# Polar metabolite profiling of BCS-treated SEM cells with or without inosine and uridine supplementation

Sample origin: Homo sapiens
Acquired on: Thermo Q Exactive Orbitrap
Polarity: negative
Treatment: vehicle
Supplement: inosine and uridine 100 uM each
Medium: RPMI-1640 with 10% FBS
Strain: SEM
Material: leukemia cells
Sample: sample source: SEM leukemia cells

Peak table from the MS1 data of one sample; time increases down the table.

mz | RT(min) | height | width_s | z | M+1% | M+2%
412.078 | 6.74 | 1.8e5 | 6 | - | - | -
393.049 | 6.74 | 1.7e5 | 14 | - | - | -
404.087 | 6.74 | 1.5e5 | 21 | - | - | -
146.019 | 6.74 | 1.4e5 | 41 | - | - | -
394.068 | 6.76 | 4.9e5 | 9 | - | - | -
172.026 | 6.76 | 3.3e5 | 44 | - | - | -
399.095 | 6.76 | 2.6e5 | 7 | - | - | -
403.061 | 6.76 | 2.1e5 | 20 | - | - | -
267.072 | 6.76 | 1.9e5 | 14 | - | - | -
409.079 | 6.76 | 1.6e5 | 24 | - | - | -
435.095 | 6.76 | 1.5e5 | 7 | - | - | -
432.083 | 6.76 | 1.3e5 | 13 | - | - | -
475.054 | 6.76 | 1.1e5 | 8 | - | - | -
350.054 | 6.78 | 6.3e5 | 21 | - | - | -
378.048 | 6.78 | 6.2e5 | 14 | - | - | -
433.079 | 6.78 | 5.6e5 | 14 | 1 | 21 | -
405.084 | 6.78 | 5.2e5 | 19 | 1 | 23 | -
167.022 | 6.78 | 3.9e5 | 16 | - | - | -
334.058 | 6.78 | 2.5e5 | 17 | - | - | -
382.052 | 6.78 | 2.1e5 | 14 | - | - | -
351.074 | 6.78 | 2.1e5 | 13 | - | - | -
448.078 | 6.78 | 1.7e5 | 27 | - | - | -
153.032 | 6.78 | 1.7e5 | 45 | - | - | -
387.078 | 6.78 | 1.3e5 | 6 | - | - | -
409.099 | 6.78 | 1.1e5 | 8 | - | - | -
439.090 | 6.78 | 9.8e4 | 13 | - | - | -
249.042 | 6.80 | 1.4e6 | 13 | 1 | 8 | -
365.053 | 6.80 | 1.3e6 | 9 | 1 | 13 | -
117.021 | 6.80 | 6.4e5 | 43 | - | - | -
449.074 | 6.80 | 5.6e5 | 23 | - | - | -
477.069 | 6.80 | 4.9e5 | 45 | 1 | 26 | -
369.085 | 6.80 | 4.5e5 | 12 | - | - | -
248.046 | 6.80 | 3.4e5 | 13 | - | - | -
276.041 | 6.80 | 3.0e5 | 14 | - | - | -
323.079 | 6.80 | 1.5e5 | 10 | - | - | -
82.030 | 6.80 | 1.2e5 | 19 | - | - | -
233.048 | 6.80 | 1.1e5 | 13 | - | - | -
123.903 | 6.80 | 9.7e4 | 12 | - | - | -
366.073 | 6.81 | 7.6e5 | 17 | - | - | -
338.078 | 6.81 | 7.2e5 | 13 | - | - | -
201.052 | 6.81 | 4.9e5 | 19 | - | - | -
352.069 | 6.81 | 1.6e5 | 16 | - | - | -
368.088 | 6.81 | 1.2e5 | 6 | - | - | -
118.016 | 6.81 | 1.1e5 | 10 | - | - | -
129.025 | 6.81 | 1.0e5 | 14 | - | - | -
247.027 | 6.81 | 1.0e5 | 6 | - | - | -
277.037 | 6.83 | 1.0e6 | 13 | - | - | -
86.025 | 6.83 | 3.8e5 | 49 | - | - | -
354.057 | 6.83 | 2.4e5 | 15 | - | - | -
293.069 | 6.83 | 1.8e5 | 24 | - | - | -
351.038 | 6.83 | 1.7e5 | 16 | - | - | -
365.043 | 6.83 | 1.7e5 | 12 | - | - | -
353.009 | 6.83 | 1.3e5 | 7 | - | - | -
403.555 | 6.85 | 1.8e5 | 23 | - | - | -
205.160 | 6.85 | 1.8e5 | 51 | - | - | -
421.079 | 6.85 | 1.4e5 | 19 | - | - | -
241.218 | 6.85 | 7.5e4 | 13 | - | - | -
308.066 | 6.87 | 1.4e6 | 19 | - | - | -
255.233 | 6.87 | 1.2e6 | 117 | - | - | -
316.991 | 6.87 | 1.1e6 | 17 | - | - | -
157.124 | 6.87 | 3.7e5 | 71 | - | - | -
134.989 | 6.87 | 3.1e5 | 5 | - | - | -
197.056 | 6.87 | 1.6e5 | 17 | - | - | -
339.064 | 6.87 | 1.4e5 | 13 | - | - | -
135.027 | 6.89 | 1.3e6 | 21 | - | - | -
135.072 | 6.89 | 5.6e5 | 6 | - | - | -
135.023 | 6.89 | 4.4e5 | 14 | - | - | -
141.021 | 6.89 | 4.0e5 | 9 | - | - | -
291.083 | 6.89 | 3.1e5 | 22 | - | - | -
103.008 | 6.89 | 2.6e5 | 7 | - | - | -
200.998 | 6.89 | 2.5e5 | 14 | - | - | -
103.000 | 6.89 | 2.3e5 | 20 | - | - | -
171.104 | 6.89 | 1.0e5 | 19 | - | - | -
135.025 | 6.91 | 6.6e5 | 19 | - | - | -
246.047 | 6.91 | 3.9e5 | 15 | - | - | -
185.008 | 6.91 | 3.1e5 | 19 | - | - | -
185.970 | 6.91 | 2.4e5 | 20 | - | - | -
279.041 | 6.91 | 1.9e5 | 8 | - | - | -
307.193 | 6.91 | 1.6e5 | 20 | - | - | -
96.009 | 6.91 | 1.5e5 | 36 | - | - | -
74.025 | 6.91 | 1.4e5 | 30 | - | - | -
115.041 | 6.91 | 1.1e5 | 15 | - | - | -
154.964 | 6.91 | 1.1e5 | 7 | - | - | -
163.083 | 6.93 | 5.0e5 | 9 | - | - | -
101.005 | 6.93 | 4.2e5 | 17 | - | - | -
373.062 | 6.93 | 3.8e5 | 23 | - | - | -
271.067 | 6.93 | 2.6e5 | 9 | - | - | -
370.016 | 6.93 | 2.4e5 | 16 | - | - | -
820.574 | 6.93 | 2.3e5 | 35 | - | - | -
163.047 | 6.93 | 1.8e5 | 13 | - | - | -
357.057 | 6.93 | 1.7e5 | 8 | - | - | -
351.056 | 6.93 | 1.5e5 | 23 | - | - | -
239.004 | 6.93 | 1.1e5 | 13 | - | - | -
163.032 | 6.95 | 1.4e6 | 15 | - | - | -
299.062 | 6.95 | 6.6e5 | 16 | - | - | -
163.035 | 6.95 | 5.6e5 | 21 | - | - | -
515.034 | 6.95 | 4.4e5 | 15 | - | - | -
329.073 | 6.95 | 4.3e5 | 12 | - | - | -
157.013 | 6.95 | 3.9e5 | 17 | - | - | -
310.056 | 6.95 | 2.4e5 | 15 | - | - | -
395.044 | 6.95 | 2.0e5 | 31 | - | - | -
143.109 | 6.95 | 2.0e5 | 49 | - | - | -
309.072 | 6.95 | 1.8e5 | 19 | - | - | -
76.764 | 6.95 | 1.6e5 | 24 | - | - | -
71.014 | 6.97 | 1.1e6 | 19 | - | - | -
313.023 | 6.97 | 5.9e5 | 16 | - | - | -
446.990 | 6.97 | 4.1e5 | 19 | - | - | -
418.995 | 6.97 | 3.5e5 | 21 | - | - | -
167.046 | 6.97 | 3.4e5 | 16 | - | - | -
459.045 | 6.97 | 3.2e5 | 10 | - | - | -
351.002 | 6.97 | 1.8e5 | 37 | - | - | -
273.073 | 6.97 | 1.7e5 | 17 | - | - | -
175.014 | 6.97 | 1.7e5 | 22 | - | - | -
317.994 | 6.97 | 1.4e5 | 9 | - | - | -
349.039 | 6.99 | 1.6e6 | 20 | - | - | -
117.021 | 6.99 | 1.5e6 | 21 | - | - | -
135.037 | 6.99 | 1.4e6 | 20 | 1 | 17 | 13
487.039 | 6.99 | 6.6e5 | 9 | - | - | -
323.008 | 6.99 | 4.4e5 | 8 | - | - | -
394.009 | 6.99 | 3.5e5 | 14 | - | - | -
326.188 | 6.99 | 3.0e5 | 12 | - | - | -
354.068 | 6.99 | 2.9e5 | 19 | - | - | -
135.040 | 6.99 | 2.8e5 | 16 | - | - | -
315.033 | 6.99 | 2.6e5 | 20 | - | - | -
81.046 | 6.99 | 2.4e5 | 25 | - | - | -
336.327 | 6.99 | 1.6e5 | 57 | - | - | -
85.009 | 6.99 | 1.5e5 | 28 | - | - | -
140.037 | 6.99 | 1.3e5 | 59 | - | - | -
369.013 | 7.01 | 1.5e6 | 21 | - | - | -
336.061 | 7.01 | 1.5e6 | 21 | - | - | -
152.990 | 7.01 | 1.0e6 | 35 | - | - | -
85.010 | 7.01 | 2.5e5 | 27 | - | - | -
558.998 | 7.01 | 2.3e5 | 19 | - | - | -
290.057 | 7.01 | 2.1e5 | 35 | - | - | -
199.171 | 7.01 | 2.1e5 | 47 | - | - | -
116.037 | 7.01 | 2.0e5 | 22 | - | - | -
318.064 | 7.01 | 1.8e5 | 35 | - | - | -
161.027 | 7.01 | 1.8e5 | 19 | - | - | -
459.099 | 7.01 | 1.3e5 | 15 | - | - | -
83.762 | 7.01 | 1.0e5 | 24 | - | - | -
162.971 | 7.03 | 5.9e5 | 13 | - | - | -
163.017 | 7.03 | 5.3e5 | 24 | - | - | -
377.034 | 7.03 | 3.8e5 | 15 | - | - | -
203.038 | 7.03 | 1.8e5 | 28 | - | - | -
348.055 | 7.03 | 1.7e5 | 17 | - | - | -
127.022 | 7.03 | 1.6e5 | 23 | - | - | -
163.020 | 7.05 | 1.1e6 | 17 | - | - | -
135.027 | 7.05 | 1.1e6 | 9 | - | - | -
163.038 | 7.05 | 3.2e5 | 19 | - | - | -
365.013 | 7.05 | 2.3e5 | 10 | - | - | -
112.005 | 7.05 | 2.0e5 | 12 | - | - | -
154.982 | 7.05 | 1.8e5 | 34 | - | - | -
292.067 | 7.05 | 1.8e5 | 59 | - | - | -
103.031 | 7.05 | 1.5e5 | 14 | - | - | -
476.072 | 7.05 | 1.5e5 | 51 | - | - | -
170.995 | 7.05 | 1.4e5 | 21 | - | - | -
80.965 | 7.07 | 1.2e6 | 58 | - | - | -
189.041 | 7.07 | 9.7e5 | 40 | - | - | -
163.080 | 7.07 | 4.7e5 | 6 | - | - | -
307.033 | 7.07 | 4.2e5 | 25 | - | - | -
135.019 | 7.07 | 1.8e5 | 23 | - | - | -
187.098 | 7.07 | 1.7e5 | 15 | - | - | -
353.036 | 7.07 | 1.7e5 | 21 | - | - | -
163.005 | 7.07 | 1.4e5 | 15 | - | - | -
245.972 | 7.07 | 1.2e5 | 10 | - | - | -
116.984 | 7.08 | 2.6e5 | 34 | - | - | -
335.016 | 7.08 | 1.7e5 | 21 | - | - | -
364.053 | 7.08 | 1.6e5 | 22 | - | - | -
112.014 | 7.08 | 1.4e5 | 19 | - | - | -
369.085 | 7.08 | 1.2e5 | 10 | - | - | -
95.014 | 7.08 | 1.0e5 | 16 | - | - | -
174.014 | 7.10 | 7.8e5 | 21 | - | - | -
291.053 | 7.10 | 7.2e5 | 38 | - | - | -
100.040 | 7.10 | 4.0e5 | 17 | - | - | -
376.050 | 7.10 | 3.2e5 | 31 | - | - | -
163.012 | 7.10 | 2.9e5 | 19 | - | - | -
95.980 | 7.10 | 2.3e5 | 40 | - | - | -
135.042 | 7.10 | 2.2e5 | 19 | - | - | -
163.041 | 7.10 | 2.2e5 | 19 | - | - | -
216.052 | 7.10 | 1.4e5 | 17 | - | - | -
247.027 | 7.10 | 1.4e5 | 12 | - | - | -
207.052 | 7.10 | 1.3e5 | 15 | - | - | -
137.026 | 7.10 | 1.1e5 | 10 | - | - | -
436.079 | 7.10 | 9.4e4 | 10 | - | - | -
155.000 | 7.12 | 9.5e5 | 15 | - | - | -
163.081 | 7.12 | 4.5e5 | 16 | - | - | -
179.057 | 7.12 | 3.3e5 | 32 | - | - | -
114.021 | 7.12 | 2.8e5 | 44 | - | - | -
125.026 | 7.12 | 1.5e5 | 14 | - | - | -
335.206 | 7.12 | 1.3e5 | 10 | - | - | -
146.019 | 7.14 | 9.3e5 | 5 | - | - | -
181.073 | 7.14 | 5.8e5 | 22 | - | - | -
379.088 | 7.14 | 1.8e5 | 41 | - | - | -
153.021 | 7.14 | 1.6e5 | 23 | - | - | -
239.004 | 7.14 | 1.5e5 | 28 | - | - | -
230.980 | 7.14 | 1.1e5 | 19 | - | - | -
139.005 | 7.14 | 1.1e5 | 8 | - | - | -
167.022 | 7.14 | 1.0e5 | 8 | - | - | -
276.041 | 7.14 | 9.1e4 | 7 | - | - | -
366.996 | 7.16 | 7.4e5 | 22 | 1 | 21 | -
262.065 | 7.16 | 4.1e5 | 22 | - | - | -
128.984 | 7.16 | 2.9e5 | 29 | - | - | -
166.055 | 7.16 | 2.7e5 | 51 | - | - | -
325.058 | 7.16 | 2.6e5 | 28 | - | - | -
397.008 | 7.16 | 1.8e5 | 31 | - | - | -
361.058 | 7.16 | 1.8e5 | 25 | - | - | -
405.048 | 7.16 | 9.6e4 | 7 | - | - | -
334.057 | 7.18 | 4.1e5 | 16 | - | - | -
367.988 | 7.18 | 2.5e5 | 32 | - | - | -
184.980 | 7.18 | 2.0e5 | 44 | - | - | -
153.032 | 7.18 | 2.0e5 | 32 | - | - | -
275.002 | 7.18 | 1.5e5 | 22 | - | - | -
115.078 | 7.18 | 1.1e5 | 14 | - | - | -
229.959 | 7.18 | 8.0e4 | 10 | - | - | -
160.026 | 7.20 | 6.7e5 | 21 | - | - | -
362.054 | 7.20 | 5.3e5 | 21 | - | - | -
346.059 | 7.20 | 2.1e5 | 23 | - | - | -
284.268 | 7.20 | 1.3e5 | 17 | - | - | -
118.016 | 7.20 | 1.2e5 | 25 | - | - | -
416.947 | 7.20 | 1.1e5 | 9 | - | - | -
100.040 | 7.22 | 4.2e5 | 18 | - | - | -
76.970 | 7.22 | 3.4e5 | 52 | - | - | -
169.009 | 7.22 | 2.8e5 | 60 | - | - | -
227.202 | 7.22 | 1.8e5 | 75 | - | - | -
421.078 | 7.22 | 1.7e5 | 13 | - | - | -
333.063 | 7.22 | 1.6e5 | 19 | - | - | -
380.052 | 7.24 | 6.1e5 | 29 | - | - | -
141.021 | 7.24 | 3.0e5 | 30 | - | - | -
312.172 | 7.24 | 2.1e5 | 28 | - | - | -
394.992 | 7.24 | 2.1e5 | 21 | - | - | -
123.903 | 7.24 | 2.0e5 | 12 | - | - | -
297.883 | 7.24 | 1.9e5 | 20 | - | - | -
247.063 | 7.24 | 1.4e5 | 13 | - | - | -
246.047 | 7.24 | 1.3e5 | 8 | - | - | -
96.977 | 7.24 | 1.2e5 | 21 | - | - | -
343.052 | 7.26 | 7.9e5 | 24 | - | - | -
848.607 | 7.26 | 2.0e5 | 10 | - | - | -
367.033 | 7.26 | 1.7e5 | 14 | - | - | -
367.973 | 7.26 | 1.5e5 | 24 | - | - | -
166.055 | 7.28 | 3.4e5 | 20 | - | - | -
295.885 | 7.28 | 2.5e5 | 15 | - | - | -
305.032 | 7.28 | 2.2e5 | 18 | - | - | -
330.021 | 7.28 | 1.6e5 | 18 | - | - | -
198.987 | 7.28 | 1.3e5 | 13 | - | - | -
291.008 | 7.28 | 1.1e5 | 20 | - | - | -
307.066 | 7.30 | 2.2e5 | 10 | - | - | -
131.000 | 7.30 | 1.4e5 | 27 | - | - | -
379.007 | 7.30 | 1.4e5 | 15 | - | - | -
84.009 | 7.30 | 1.1e5 | 9 | - | - | -
71.014 | 7.32 | 1.5e6 | 20 | - | - | -
145.032 | 7.32 | 2.0e5 | 36 | - | - | -
358.039 | 7.32 | 1.3e5 | 8 | - | - | -
96.960 | 7.32 | 1.2e5 | 16 | - | - | -
169.015 | 7.32 | 1.2e5 | 8 | - | - | -
323.043 | 7.34 | 1.1e6 | 21 | - | - | -
405.068 | 7.34 | 9.7e4 | 9 | - | - | -
144.995 | 7.34 | 9.5e4 | 7 | - | - | -
317.015 | 7.34 | 8.9e4 | 8 | - | - | -
331.028 | 7.35 | 2.9e5 | 16 | - | - | -
136.042 | 7.35 | 2.1e5 | 27 | - | - | -
165.020 | 7.35 | 2.0e5 | 13 | - | - | -
497.024 | 7.35 | 1.6e5 | 16 | - | - | -
479.085 | 7.35 | 1.1e5 | 15 | - | - | -
461.074 | 7.37 | 1.2e5 | 7 | - | - | -
273.976 | 7.37 | 1.2e5 | 17 | - | - | -
471.206 | 7.37 | 1.1e5 | 14 | - | - | -
256.096 | 7.39 | 3.7e5 | 14 | - | - | -
322.048 | 7.39 | 3.4e5 | 37 | - | - | -
354.057 | 7.39 | 2.0e5 | 33 | - | - | -
85.010 | 7.39 | 1.7e5 | 9 | - | - | -
316.117 | 7.39 | 1.4e5 | 12 | - | - | -
102.028 | 7.39 | 9.0e4 | 8 | - | - | -
396.970 | 7.41 | 4.9e5 | 23 | - | - | -
350.041 | 7.41 | 4.8e5 | 25 | - | - | -
163.083 | 7.41 | 2.2e5 | 17 | - | - | -
101.005 | 7.41 | 1.8e5 | 12 | - | - | -
266.998 | 7.41 | 1.6e5 | 24 | - | - | -
153.994 | 7.41 | 1.3e5 | 9 | - | - | -
171.008 | 7.43 | 1.1e6 | 14 | - | - | -
145.027 | 7.43 | 5.6e5 | 6 | - | - | -
288.041 | 7.43 | 4.0e5 | 24 | - | - | -
420.128 | 7.43 | 3.5e5 | 14 | - | - | -
373.078 | 7.43 | 2.3e5 | 24 | - | - | -
222.992 | 7.43 | 2.1e5 | 15 | - | - | -
318.096 | 7.45 | 6.9e5 | 15 | - | - | -
308.099 | 7.45 | 2.9e5 | 17 | - | - | -
437.074 | 7.45 | 2.9e5 | 18 | - | - | -
391.069 | 7.45 | 2.7e5 | 39 | - | - | -
421.043 | 7.45 | 2.4e5 | 24 | - | - | -
197.023 | 7.45 | 1.9e5 | 14 | - | - | -
192.989 | 7.45 | 1.5e5 | 6 | - | - | -
392.133 | 7.45 | 1.3e5 | 14 | - | - | -
465.069 | 7.45 | 1.2e5 | 9 | - | - | -
289.037 | 7.47 | 1.3e6 | 24 | - | - | -
402.117 | 7.47 | 3.7e5 | 13 | - | - | -
375.998 | 7.47 | 3.6e5 | 21 | - | - | -
344.031 | 7.47 | 3.5e5 | 28 | - | - | -
189.022 | 7.47 | 3.2e5 | 29 | - | - | -
352.069 | 7.47 | 1.9e5 | 34 | - | - | -
130.052 | 7.49 | 1.2e6 | 23 | - | - | -
439.148 | 7.49 | 5.8e5 | 13 | - | - | -
267.072 | 7.49 | 2.2e5 | 20 | - | - | -
264.072 | 7.49 | 2.0e5 | 5 | - | - | -
409.079 | 7.49 | 1.1e5 | 16 | - | - | -
346.046 | 7.51 | 5.2e5 | 17 | - | - | -
316.036 | 7.51 | 4.2e5 | 28 | - | - | -
439.090 | 7.51 | 1.9e5 | 24 | - | - | -
220.984 | 7.51 | 1.9e5 | 16 | - | - | -
145.004 | 7.53 | 1.3e6 | 10 | - | - | -
145.025 | 7.53 | 1.1e6 | 20 | - | - | -
145.001 | 7.53 | 3.7e5 | 17 | - | - | -
202.974 | 7.53 | 3.2e5 | 14 | - | - | -
345.027 | 7.55 | 1.5e6 | 20 | 1 | 15 | -
379.032 | 7.55 | 6.2e5 | 24 | - | - | -
158.995 | 7.55 | 4.6e5 | 22 | - | - | -
185.010 | 7.55 | 3.6e5 | 18 | - | - | -
393.048 | 7.55 | 3.4e5 | 26 | - | - | -
333.027 | 7.55 | 2.8e5 | 8 | - | - | -
361.022 | 7.55 | 1.8e5 | 9 | - | - | -
664.119 | 7.57 | 6.6e5 | 15 | - | - | -
305.015 | 7.57 | 3.3e5 | 14 | - | - | -
408.046 | 7.57 | 2.4e5 | 6 | - | - | -
299.022 | 7.57 | 2.2e5 | 7 | - | - | -
145.027 | 7.58 | 1.3e6 | 9 | - | - | -
196.986 | 7.58 | 7.9e5 | 21 | - | - | -
152.997 | 7.58 | 3.5e5 | 21 | - | - | -
246.057 | 7.58 | 2.1e5 | 10 | - | - | -
378.037 | 7.58 | 1.6e5 | 35 | - | - | -
379.069 | 7.60 | 5.8e5 | 14 | - | - | -
134.047 | 7.60 | 3.3e5 | 6 | - | - | -
390.048 | 7.60 | 2.7e5 | 7 | - | - | -
214.013 | 7.60 | 2.4e5 | 15 | - | - | -
145.006 | 7.62 | 1.6e6 | 7 | - | - | -
145.033 | 7.62 | 9.3e5 | 5 | - | - | -
144.996 | 7.62 | 9.0e5 | 13 | - | - | -
222.992 | 7.62 | 3.0e5 | 17 | - | - | -
246.026 | 7.62 | 3.0e5 | 6 | - | - | -
448.122 | 7.62 | 2.9e5 | 11 | - | - | -
234.062 | 7.62 | 2.7e5 | 20 | - | - | -
423.059 | 7.62 | 2.5e5 | 21 | - | - | -
395.083 | 7.62 | 2.4e5 | 16 | - | - | -
144.184 | 7.62 | 2.2e5 | 13 | - | - | -
175.015 | 7.64 | 7.7e5 | 8 | - | - | -
329.032 | 7.64 | 7.0e5 | 14 | - | - | -
275.041 | 7.64 | 6.9e5 | 18 | - | - | -
231.063 | 7.64 | 6.3e5 | 14 | - | - | -
318.052 | 7.64 | 5.7e5 | 38 | - | - | -
371.047 | 7.64 | 3.5e5 | 16 | - | - | -
285.025 | 7.64 | 3.3e5 | 16 | - | - | -
293.040 | 7.64 | 3.0e5 | 18 | - | - | -
366.057 | 7.66 | 1.3e6 | 17 | - | - | -
247.046 | 7.66 | 1.3e6 | 32 | - | - | -
395.064 | 7.66 | 6.1e5 | 11 | - | - | -
401.057 | 7.66 | 5.8e5 | 10 | - | - | -
237.062 | 7.66 | 5.4e5 | 13 | - | - | -
201.041 | 7.66 | 5.4e5 | 15 | - | - | -
198.984 | 7.66 | 3.8e5 | 10 | - | - | -
187.026 | 7.66 | 3.6e5 | 18 | - | - | -
229.036 | 7.66 | 2.3e5 | 15 | - | - | -
118.052 | 7.68 | 1.6e6 | 15 | - | - | -
152.990 | 7.68 | 1.5e6 | 5 | - | - | -
308.067 | 7.68 | 1.5e6 | 16 | - | - | -
586.992 | 7.68 | 1.1e6 | 5 | - | - | -
162.840 | 7.68 | 1.1e6 | 5 | - | - | -
391.088 | 7.68 | 1.0e6 | 14 | 1 | 28 | -
160.843 | 7.68 | 9.5e5 | 5 | - | - | -
92.928 | 7.68 | 9.5e5 | 13 | - | - | -
199.806 | 7.68 | 9.5e5 | 7 | - | - | -
410.960 | 7.68 | 8.7e5 | 7 | - | - | -
132.869 | 7.68 | 8.5e5 | 44 | - | - | -
380.064 | 7.68 | 7.8e5 | 6 | - | - | -
276.987 | 7.68 | 7.3e5 | 11 | - | - | -
160.993 | 7.68 | 7.1e5 | 11 | - | - | -
244.023 | 7.68 | 6.7e5 | 24 | - | - | -
94.925 | 7.68 | 6.0e5 | 18 | - | - | -
228.010 | 7.68 | 5.9e5 | 29 | - | - | -
392.036 | 7.68 | 5.6e5 | 30 | - | - | -
123.063 | 7.68 | 5.6e5 | 11 | - | - | -
217.036 | 7.68 | 4.9e5 | 13 | - | - | -
110.992 | 7.68 | 4.8e5 | 11 | - | - | -
151.982 | 7.68 | 3.7e5 | 13 | - | - | -
313.034 | 7.68 | 3.2e5 | 6 | - | - | -
350.975 | 7.68 | 3.1e5 | 10 | - | - | -
159.031 | 7.68 | 2.6e5 | 20 | - | - | -
451.090 | 7.68 | 2.2e5 | 24 | - | - | -
141.032 | 7.68 | 1.9e5 | 18 | - | - | -
219.051 | 7.70 | 1.1e6 | 24 | - | - | -
175.087 | 7.70 | 1.0e6 | 8 | - | - | -
235.046 | 7.70 | 9.9e5 | 33 | - | - | -
334.076 | 7.70 | 9.6e5 | 38 | - | - | -
278.998 | 7.70 | 8.8e5 | 26 | - | - | -
155.036 | 7.70 | 7.2e5 | 16 | - | - | -
174.963 | 7.70 | 7.1e5 | 6 | - | - | -
212.999 | 7.70 | 4.5e5 | 11 | - | - | -
124.989 | 7.70 | 4.4e5 | 15 | - | - | -
371.083 | 7.70 | 3.8e5 | 10 | - | - | -
136.864 | 7.70 | 3.4e5 | 9 | - | - | -
578.948 | 7.70 | 3.3e5 | 13 | - | - | -
134.896 | 7.70 | 2.4e5 | 23 | - | - | -
328.036 | 7.70 | 2.4e5 | 13 | - | - | -
